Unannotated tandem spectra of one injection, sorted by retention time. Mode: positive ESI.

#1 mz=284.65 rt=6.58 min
MZ  int
201.0457  999
149.0192  862
282.2152  809
201.0377  717
250.9692  692
279.0851  692
105.0671  668
134.0976  668
164.9152  668
266.9981  663
279.0898  663
282.2247  663
107.0492  531
107.0811  531
131.0813  531
143.0817  531
149.0226  531
164.9206  531

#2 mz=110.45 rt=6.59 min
MZ  int
58.0641  999
59.0729  238
62.9285  155
65.0384  66
93.0431  53
77.0357  44
77.0382  42
64.9252  42
64.9275  38
55.0524  34
86.0934  31
55.0545  27
103.9549  23
67.0542  23
66.0328  23
51.0210  21

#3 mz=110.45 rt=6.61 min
MZ  int
58.0641  999
59.0729  274
62.9274  226
65.0372  88
64.9252  53
93.0431  45
77.0369  36
55.0513  35
86.0959  34
93.0458  31
79.0521  29
103.9548  28
55.0534  25
70.0622  25
51.0220  23
66.0327  23
92.0491  22
69.0413  21

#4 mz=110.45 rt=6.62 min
MZ  int
58.0641  999
59.0718  239
62.9274  197
65.0373  66
64.9264  58
93.0431  44
93.0458  40
77.0370  39
86.0946  31
55.0524  31
103.9535  26
55.0545  24
66.0316  24
67.0531  23
56.0474  21
79.0534  21

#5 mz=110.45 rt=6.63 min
MZ  int
58.0641  999
59.0708  243
62.9285  198
65.0373  74
64.9252  63
93.0431  48
77.0357  45
55.0545  33
55.0524  30
92.0492  26
67.0508  26
79.0534  25
86.0946  22

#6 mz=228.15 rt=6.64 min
MZ  int
93.0675  999
77.0370  964
91.0498  801
79.0534  750
107.0477  665
121.0617  650
58.0641  550
79.0509  522
111.0451  499
91.0552  492
83.0468  482
55.0524  477
165.0522  459
224.1271  456
163.0403  442
119.0468  431
224.1229  418
149.0586  399

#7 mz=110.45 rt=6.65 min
MZ  int
58.0642  999
59.0719  286
62.9286  248
65.0373  98
64.9241  58
93.0418  50
93.0445  47
55.0535  41
77.0370  39
56.0474  36
69.0414  30
51.0210  30
103.9535  27
66.0351  27
66.0317  27
69.0437  26
70.0623  25
84.0657  22

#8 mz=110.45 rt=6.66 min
MZ  int
58.0642  999
62.9275  265
59.0719  263
65.0373  87
65.0350  62
64.9264  61
93.0432  52
77.0370  48
55.0524  41
65.0407  39
67.0531  31
103.9535  25
79.0510  25
69.0425  24
66.0328  24
91.0553  23
79.0535  23
91.0513  23

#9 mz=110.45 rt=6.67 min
MZ  int
58.0642  999
62.9274  348
59.0719  257
65.0373  79
64.9264  66
77.0370  52
55.0524  50
93.0445  40
86.0947  38
93.0418  37
66.0328  31
70.0622  30
53.0370  29
103.9535  29
67.0531  28
93.0472  28
55.0555  28
91.0539  26

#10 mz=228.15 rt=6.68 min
MZ  int
93.0675  999
91.0526  817
77.0382  799
165.0523  598
149.0586  549
79.0535  544
121.0633  513
121.0602  503
155.0652  467
111.0407  465
122.0601  457
155.0687  452
128.0581  450
105.0686  420
224.1229  410
58.0620  404
131.0814  398
119.0851  397

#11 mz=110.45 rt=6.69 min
MZ  int
58.0642  999
62.9274  336
59.0708  241
65.0373  77
64.9252  74
65.0350  61
77.0370  50
55.0534  47
93.0418  42
91.0526  31
103.9549  29
51.0230  24
79.0522  23
79.0559  22

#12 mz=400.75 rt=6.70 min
MZ  int
395.1637  999
381.1475  996
391.1832  911
393.1542  882
393.1431  865
391.1666  854
374.1637  843
379.1713  840
393.1932  792
379.1385  748
377.1185  738
377.1567  730
383.1646  707
389.1618  688
397.1811  688
391.1527  682
375.1474  661

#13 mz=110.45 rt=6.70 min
MZ  int
58.0642  999
62.9274  433
59.0708  238
65.0373  106
77.0358  77
64.9264  76
77.0382  73
55.0514  54
93.0418  48
59.0665  47
103.9535  43
67.0531  35
91.0526  35
79.0522  34
51.0210  32
55.0555  30
66.0316  27
51.0230  27

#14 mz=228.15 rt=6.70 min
MZ  int
91.0512  999
93.0689  919
93.0662  877
79.0522  766
122.0554  706
58.0631  692
121.0633  684
77.0345  661
117.0685  611
77.0370  597
119.0836  566
165.0523  536
119.0499  535
107.0477  499
55.0524  473
165.0487  469
155.0687  453
105.0657  447

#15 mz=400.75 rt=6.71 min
MZ  int
393.2015  999
374.1773  753
374.1692  735
391.1360  717
388.1655  716
393.1459  713
377.1267  698
395.1581  695
374.1610  683
391.1693  683
397.1475  679
395.1693  668
397.1531  656
393.1960  649
379.1276  647
381.1448  643
98.0610  629
389.1258  625

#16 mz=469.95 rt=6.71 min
MZ  int
467.2456  999
467.2547  774
467.2304  423
441.2453  392
435.1653  384
467.2608  375
447.1983  360
437.1765  320
468.2445  316
467.2183  304
437.1531  296
435.1566  287
444.1725  270
450.1421  267
460.1931  264
453.1732  264
164.9171  263
451.2000  260

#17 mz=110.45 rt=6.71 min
MZ  int
58.0642  999
62.9286  348
59.0719  254
64.9253  107
65.0373  88
77.0370  69
55.0524  44
79.0535  42
93.0418  42
93.0445  42
79.0510  41
91.0526  40
103.9521  38
67.0520  29
51.0200  27
86.0934  25
91.0485  24
70.0622  22

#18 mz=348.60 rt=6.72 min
MZ  int
166.0819  999
166.0874  858
98.0596  676
249.1268  505
89.0583  436
122.0570  408
207.1140  383
337.1212  383
81.0328  378
249.1202  373
86.0582  371
251.1361  370
339.1476  346
327.0728  340
203.0512  318
339.1346  315
341.1567  312
124.0752  311

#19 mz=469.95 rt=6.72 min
MZ  int
467.2518  999
467.2396  847
441.2454  715
441.2395  671
441.2543  538
459.1638  519
453.1673  501
464.2010  480
437.1737  456
439.1925  450
461.1422  450
435.1596  434
444.1696  408
465.1997  393
451.1494  392
457.1896  388
464.1920  388
437.1590  382

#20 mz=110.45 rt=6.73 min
MZ  int
58.0642  999
62.9275  406
59.0708  290
64.9264  128
65.0384  115
65.0362  95
77.0370  85
93.0432  50
55.0545  50
79.0522  44
103.9535  42
93.0405  42
67.0543  39
91.0526  38
79.0547  38
103.9564  37
51.0220  35
70.0646  32

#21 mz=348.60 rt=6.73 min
MZ  int
166.0856  999
81.0303  378
89.0583  377
98.0568  338
339.1450  323
124.0752  282
249.1246  276
251.1361  250
86.0582  249
337.1289  241
133.0884  233
335.1137  232
251.1405  224
341.1645  222
339.1398  220
343.1743  216
335.1446  213
327.0702  211

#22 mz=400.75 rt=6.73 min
MZ  int
393.1989  999
89.0570  989
374.1693  690
133.0835  654
379.1687  607
375.1420  535
395.1386  494
393.1571  489
86.0569  463
377.1595  459
391.1500  449
389.1535  446
397.1783  444
395.1749  423
383.1674  411
394.1877  385

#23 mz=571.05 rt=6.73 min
MZ  int
545.2351  999
523.2244  950
523.2437  776
515.2275  745
565.1935  712
515.2052  701
541.2630  701
515.2211  697
527.2105  691
527.2330  691
555.2422  634
531.2085  628
569.2289  627
515.2498  616
555.2753  613
513.1965  612
513.1743  610
515.2402  598

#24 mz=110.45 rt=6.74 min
MZ  int
58.0641  999
62.9285  471
59.0718  293
65.0373  132
64.9252  114
77.0382  82
77.0357  77
55.0524  58
103.9520  48
103.9549  47
91.0525  45
93.0431  43
93.0458  42
79.0534  38
67.0531  38
71.0598  36
70.0646  35
67.0508  34

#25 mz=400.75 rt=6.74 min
MZ  int
393.2070  999
133.0851  858
86.0582  851
395.1524  817
393.1958  781
377.1620  765
393.1457  691
393.1791  686
375.1853  670
386.2096  645
391.1636  639
379.1794  637
391.1414  637
379.1329  619
393.1513  617
334.2070  614
383.1699  613
375.1907  612

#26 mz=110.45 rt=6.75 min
MZ  int
58.0641  999
62.9274  585
59.0718  273
65.0384  140
64.9252  122
65.0361  115
77.0369  72
55.0524  68
71.0574  67
103.9563  51
79.0547  47
103.9534  46
91.0512  45
61.9789  45
93.0445  43
67.0531  38
51.0230  38
70.0634  37

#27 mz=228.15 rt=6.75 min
MZ  int
208.0625  999
181.0514  601
137.0791  226
93.0688  72
105.0671  62
209.0660  55
79.0522  50
91.0512  49
107.0477  48
55.0524  48
58.0631  45
77.0382  44
121.0632  44
79.0547  41
117.0700  38
207.0573  38
129.0688  36
111.0436  36

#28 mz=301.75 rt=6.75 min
MZ  int
290.1875  999
297.9872  706
297.9921  703
290.1946  427
269.9861  413
269.9745  274
269.9907  225
291.1879  191
242.9744  190
242.9700  149
287.9892  108
86.0582  103
291.1807  98
98.0567  96
121.0632  94
129.0688  93
291.1951  87
299.9849  84

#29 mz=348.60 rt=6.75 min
MZ  int
330.1772  999
340.2548  780
330.1823  717
340.2599  669
339.1396  650
166.0836  623
86.0621  596
124.0736  582
86.0582  553
322.2465  545
166.0800  511
209.1614  500
337.1236  483
340.2496  470
114.0894  467
86.0556  453
166.0872  451
209.1696  440

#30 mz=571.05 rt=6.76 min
MZ  int
515.2049  999
531.1823  908
527.2392  893
529.2234  887
515.2112  872
535.2083  872
523.2466  864
539.2136  848
515.2463  836
527.1909  802
513.2249  793
515.2240  766
515.2399  766
528.3131  756
567.2642  746
567.2208  741
549.2412  738
523.2273  734

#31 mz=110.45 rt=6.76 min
MZ  int
58.0641  999
62.9285  689
59.0718  389
71.0586  180
64.9252  174
65.0372  160
103.9534  103
77.0369  96
61.9789  85
91.0511  84
79.0534  78
64.9286  76
61.9766  74
55.0524  67
55.0544  64
67.0519  54
93.0431  54
93.0458  54

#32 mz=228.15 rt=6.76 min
MZ  int
208.0624  999
181.0513  551
137.0790  185
209.0659  44
207.0592  28
210.0576  27
207.0552  25
93.0674  25
91.0525  21

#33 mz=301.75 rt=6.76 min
MZ  int
297.9895  999
290.1849  576
269.9813  443
298.0040  173
242.9721  160
242.9764  107
290.1993  102
242.9808  90
299.9872  89
287.9938  88
291.1926  87
299.9823  86
291.1830  85
291.1974  80
98.0567  77
299.9921  76
270.9810  72
296.9822  69

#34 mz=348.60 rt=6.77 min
MZ  int
340.2598  999
322.2513  876
322.2463  810
114.0893  690
340.2675  680
209.1613  657
209.1674  574
227.1698  355
227.1762  352
96.0803  268
113.1048  237
86.0568  230
330.1796  225
86.0607  206
323.2475  199
341.2600  190
330.1694  179
227.1846  155

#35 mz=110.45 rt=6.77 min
MZ  int
58.0641  999
62.9274  687
59.0729  264
65.0372  180
71.0598  166
64.9252  130
77.0357  101
61.9766  100
103.9548  74
103.9520  73
79.0509  57
55.0513  56
55.0534  55
91.0525  50
67.0542  49
81.0706  46
93.0444  42
93.0417  41

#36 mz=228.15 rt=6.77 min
MZ  int
208.0624  999
181.0513  537
137.0790  185
209.0639  37
207.0572  28
210.0597  24
98.0664  23

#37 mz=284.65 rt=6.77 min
MZ  int
85.0725  999
98.0581  970
98.0609  835
86.0594  751
86.0568  728
124.0720  641
105.0699  548
121.0585  480
109.0643  458
70.0622  423
131.0812  417
111.0539  404
133.1028  390
162.0880  387
150.0886  381
205.1306  378
70.0645  376
121.0647  370

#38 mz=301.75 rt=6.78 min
MZ  int
297.9895  999
269.9836  553
290.1849  145
242.9721  121
242.9764  112
269.9721  75
299.9872  67
242.9677  66
290.1730  63
270.9741  60
287.9914  59
287.9986  56
296.9895  55
242.9830  50
298.9960  48
271.9849  47
86.0594  45
86.0568  44

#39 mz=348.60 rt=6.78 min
MZ  int
340.2598  999
322.2513  832
209.1634  595
114.0893  461
227.1741  246
341.2600  187
341.2652  173
96.0803  170
113.1048  167
323.2525  144
96.0831  103
86.0581  99
226.1934  75
98.0595  74
210.1655  69
322.2312  67
226.1870  62
124.0720  60

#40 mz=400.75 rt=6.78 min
MZ  int
86.0594  999
391.1773  590
375.1742  571
375.1824  558
124.0720  539
386.1790  504
395.1661  491
386.1708  454
86.0633  450
374.1634  440
381.1526  433
98.0581  429
386.1597  426
397.1919  424
393.2039  420
375.1905  416
397.1807  402
375.1443  400

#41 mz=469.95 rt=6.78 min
MZ  int
86.0594  999
464.2005  986
464.1884  854
465.2083  576
86.0620  550
455.2221  518
451.1579  486
465.1961  454
464.1824  450
465.1901  430
439.1861  430
451.1817  424
453.1758  420
439.1920  398
455.2281  398
463.1879  395
435.1620  393
441.2154  393

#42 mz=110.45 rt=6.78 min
MZ  int
58.0641  999
62.9274  801
59.0718  260
71.0586  200
64.9252  167
65.0373  154
77.0382  111
65.0395  105
61.9778  104
103.9534  89
55.0534  79
103.9563  73
91.0525  61
79.0534  53
67.0531  51
93.0431  49
51.0220  45
69.0320  40

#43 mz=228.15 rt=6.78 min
MZ  int
208.0625  999
181.0514  404
137.0791  151
209.0660  31
207.0614  31
58.0641  29
210.0557  26
207.0573  25
209.0600  24
210.0598  24

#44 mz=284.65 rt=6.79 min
MZ  int
86.0569  999
86.0595  967
117.0685  946
176.1047  651
131.0845  613
124.0720  597
133.1013  594
85.0752  588
98.0568  579
119.0820  500
277.1910  493
131.0797  491
279.0920  491
281.1385  480
117.0654  476
119.0866  476
277.1536  474
219.1115  468

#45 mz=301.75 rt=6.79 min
MZ  int
297.9921  999
297.9872  871
269.9838  413
298.0042  185
242.9766  142
290.1851  108
290.1803  93
299.9825  82
290.1899  71
86.0595  66
299.9922  65
296.2015  64
296.9872  58
296.1919  57
287.9892  55
296.1967  54
271.9850  52
98.0568  48

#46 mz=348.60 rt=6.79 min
MZ  int
322.2515  999
340.2574  985
209.1655  551
114.0894  476
227.1721  256
341.2628  207
323.2502  189
86.0582  176
113.1049  170
96.0790  166
340.2755  134
341.2576  126
341.2680  113
323.2451  108
98.0595  100
210.1656  82
226.1850  80
166.0836  74

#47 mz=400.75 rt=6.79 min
MZ  int
86.0595  999
374.1663  414
98.0595  363
393.2042  362
124.0752  322
133.0867  312
395.1747  301
89.0583  300
393.2126  298
393.1736  295
124.0720  286
395.1328  286
386.1627  285
393.1458  275
375.1853  272
395.1663  259
334.2070  256
381.1858  255

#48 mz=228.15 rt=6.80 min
MZ  int
208.0625  999
181.0514  435
137.0791  156
58.0641  88
72.0788  61
107.0462  46
91.0539  45
93.0675  41
105.0685  38
93.0702  36
55.0534  36
209.0660  33
79.0522  32
117.0685  32
163.0743  32
207.0614  30
77.0382  29
81.0681  28

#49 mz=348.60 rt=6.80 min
MZ  int
322.2465  999
340.2599  927
209.1635  735
322.2565  544
209.1675  519
114.0909  452
86.0595  439
166.0854  263
227.1742  257
96.0790  233
323.2477  220
98.0581  211
89.0570  188
124.0720  187
124.0752  180
341.2628  170
323.2578  165
113.1064  154

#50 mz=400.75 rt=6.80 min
MZ  int
86.0582  999
393.2042  411
89.0596  411
89.0570  344
393.1958  334
133.0835  318
124.0752  297
98.0581  293
395.1663  288
98.0609  279
150.0887  250
393.1903  250
133.0883  226
391.1636  223
150.0853  219
334.2070  218
375.1880  215
383.1617  213

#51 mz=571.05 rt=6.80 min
MZ  int
530.3382  999
552.3051  670
86.0569  655
512.3253  614
525.2877  519
511.2677  512
525.2587  452
527.2489  433
535.2440  399
513.2249  378
543.2404  376
567.2476  366
529.2202  361
531.3441  355
525.2265  333
557.2052  327
541.2333  313
523.2402  313

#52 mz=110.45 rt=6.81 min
MZ  int
62.9274  999
58.0631  817
59.0718  259
64.9264  237
65.0373  232
103.9549  124
77.0370  119
55.0534  106
71.0586  89
79.0522  85
103.9520  79
79.0547  78
51.0210  67
67.0519  62
64.9298  58
91.0512  57
69.0308  53
91.0552  52

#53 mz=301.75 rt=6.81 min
MZ  int
297.9872  999
297.9945  979
269.9815  598
269.9861  497
86.0569  403
296.1943  355
86.0595  319
105.0685  301
296.1991  294
150.0921  259
98.0582  254
298.0018  242
110.0577  235
155.0826  233
296.1870  225
295.1612  219
86.0634  209
124.0736  207

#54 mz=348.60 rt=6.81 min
MZ  int
86.0595  999
340.2626  748
340.2522  539
98.0568  509
322.2465  457
89.0583  452
340.2574  441
209.1635  421
322.2415  392
114.0909  360
114.0879  346
124.0736  340
124.0783  331
150.0887  331
112.0726  281
339.1474  267
166.0818  264
133.0835  243

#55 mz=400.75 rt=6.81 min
MZ  int
86.0582  999
393.2070  473
98.0582  471
89.0583  363
393.2014  353
124.0736  326
375.1799  325
133.0819  318
393.2126  296
375.1908  292
89.0609  280
133.0851  279
393.1875  251
150.0887  250
393.1680  236
393.2181  230
391.1692  230
395.1719  218

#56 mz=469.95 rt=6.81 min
MZ  int
86.0582  999
464.2039  956
464.1978  866
437.2322  669
89.0583  528
464.2130  460
133.0819  402
437.2205  395
437.2263  378
437.2410  374
465.1995  307
86.0634  296
465.2086  290
464.2220  271
459.2719  266
445.2736  255
453.1731  248
437.2117  246

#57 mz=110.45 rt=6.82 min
MZ  int
62.9274  999
58.0641  690
59.0708  217
64.9264  216
65.0373  166
77.0370  164
69.0320  124
103.9535  117
55.0534  112
67.0531  96
103.9563  83
79.0522  83
91.0525  71
51.0210  69
53.0370  54
67.0508  51
71.0586  49
93.0445  39

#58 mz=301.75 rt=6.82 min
MZ  int
86.0582  999
231.0521  945
297.9897  879
287.1560  855
86.0556  707
124.0768  670
269.9838  631
297.9945  506
209.1330  486
287.1441  486
131.0862  473
150.0870  471
150.0904  468
169.0949  454
296.1991  434
150.0939  423
298.0018  416
98.0568  408

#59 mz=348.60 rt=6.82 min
MZ  int
86.0595  999
86.0569  810
321.1789  713
261.1015  611
261.1060  524
322.1785  456
150.0870  414
98.0582  379
261.1106  376
321.1915  363
124.0721  354
112.0741  342
98.0609  299
339.1345  291
322.1709  278
162.0899  271
150.0904  264
334.2070  263

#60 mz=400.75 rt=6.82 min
MZ  int
86.0582  999
89.0583  723
133.0835  604
98.0595  456
375.1826  339
124.0736  316
393.2042  291
393.1903  288
150.0887  277
176.1065  255
393.2098  252
112.0726  249
375.1962  247
393.1819  238
177.1084  230
393.1513  220
393.2154  208
124.0768  197

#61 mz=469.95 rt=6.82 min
MZ  int
86.0595  999
437.2263  669
437.2322  648
464.2039  578
133.0835  397
133.0867  382
89.0583  342
464.2130  339
453.2119  324
437.2146  309
112.0756  296
465.1964  293
464.2190  288
124.0752  283
453.2030  280
98.0582  279
124.0705  269
465.2116  254

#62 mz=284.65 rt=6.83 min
MZ  int
177.0654  999
281.1833  344
86.0595  278
281.1786  260
281.1880  190
281.1738  187
81.0682  161
105.0671  161
278.1665  145
99.0784  145
124.0736  142
117.0715  141
238.1323  140
143.0800  132
97.0018  130
117.0670  129
282.1469  125
238.1453  123

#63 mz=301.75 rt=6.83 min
MZ  int
231.0542  999
86.0582  903
287.1561  876
287.1489  661
98.0582  651
124.0705  463
209.1371  450
213.1249  388
156.0930  383
124.0736  370
232.0582  368
287.1656  352
119.0836  349
297.9946  340
131.0845  331
69.0320  312
150.0887  308
259.1273  303

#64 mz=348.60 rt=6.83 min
MZ  int
322.1810  999
321.1764  284
321.1815  268
340.1901  215
235.0811  152
261.1038  145
323.1847  118
296.1992  67
296.2040  66
249.1334  44
86.0582  40
341.1929  36
339.1811  26
339.1862  23
262.1051  21

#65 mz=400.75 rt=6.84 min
MZ  int
86.0582  999
89.0583  513
133.0851  360
98.0582  337
124.0721  282
124.0752  273
150.0905  252
112.0726  231
375.1854  228
393.1987  226
393.1792  220
393.1904  218
387.1538  207
395.1664  206
235.1393  192
377.1566  188
391.1443  180
176.1066  180

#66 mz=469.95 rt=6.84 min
MZ  int
89.0583  999
133.0835  972
86.0595  924
459.2810  611
437.2352  590
459.2750  557
437.2293  555
459.2659  390
177.1140  370
177.1084  355
98.0596  307
112.0726  304
98.0568  277
441.2423  277
464.1949  272
453.1971  262
441.2512  254
464.2070  245

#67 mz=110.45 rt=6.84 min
MZ  int
62.9285  999
58.0641  554
69.0320  241
64.9264  221
65.0373  166
77.0370  163
59.0719  163
55.0524  140
103.9549  126
67.0531  112
91.0525  91
79.0534  76
91.0552  71
51.0210  61
53.0370  39
92.0478  37
105.0686  35
105.0657  35

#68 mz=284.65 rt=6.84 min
MZ  int
177.0635  999
281.1809  747
86.0569  744
86.0608  674
281.1762  608
177.0710  580
281.1880  545
238.1344  492
98.0596  476
117.0685  465
124.0752  436
238.1388  417
135.0764  409
281.1621  404
119.0836  395
282.1799  381
79.0522  379
279.1719  363

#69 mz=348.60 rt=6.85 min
MZ  int
322.1810  999
340.1901  227
321.1764  202
235.0811  153
323.1821  141
296.2016  76
261.1038  65
341.1929  36
249.1312  33

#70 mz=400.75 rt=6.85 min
MZ  int
86.0595  999
98.0582  359
150.0887  314
124.0736  305
112.0741  300
387.1510  249
387.1649  221
89.0583  216
395.1664  211
387.1455  210
375.1854  200
133.0819  198
387.1593  197
379.1768  193
393.1931  189
133.0851  188
375.1745  184
395.1943  182

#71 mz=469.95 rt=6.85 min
MZ  int
86.0582  999
133.0835  478
89.0583  446
177.1102  239
459.2719  236
437.2205  236
437.2323  233
98.0582  217
112.0726  216
459.2659  196
459.2780  190
441.2423  185
437.2117  184
124.0736  181
441.2365  177
437.2411  169
464.2039  169
453.2060  166

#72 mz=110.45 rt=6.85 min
MZ  int
62.9274  999
58.0641  539
64.9252  212
65.0372  195
77.0382  181
59.0708  164
69.0320  137
55.0524  122
103.9534  118
91.0525  106
67.0519  90
79.0509  89
51.0220  84
57.0683  54
53.0380  43
55.0576  39
80.0501  38
105.0685  34

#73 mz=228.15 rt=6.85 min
MZ  int
91.0538  999
105.0685  874
93.0675  720
119.0850  625
131.0845  622
119.0820  604
143.0833  554
129.0656  533
129.0688  527
115.0525  489
79.0522  488
117.0669  487
58.0641  483
128.0581  453
55.0524  446
122.0569  426
121.0617  415
70.0646  406

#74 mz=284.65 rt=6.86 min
MZ  int
124.0736  999
86.0569  882
124.0767  850
98.0581  795
98.0554  663
182.1145  634
282.1491  555
105.0671  551
147.0788  474
281.1690  468
119.0820  467
173.0941  456
177.0635  450
281.1808  449
143.0816  420
119.0850  417
166.0854  410
185.0933  402

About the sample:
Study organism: Water
Run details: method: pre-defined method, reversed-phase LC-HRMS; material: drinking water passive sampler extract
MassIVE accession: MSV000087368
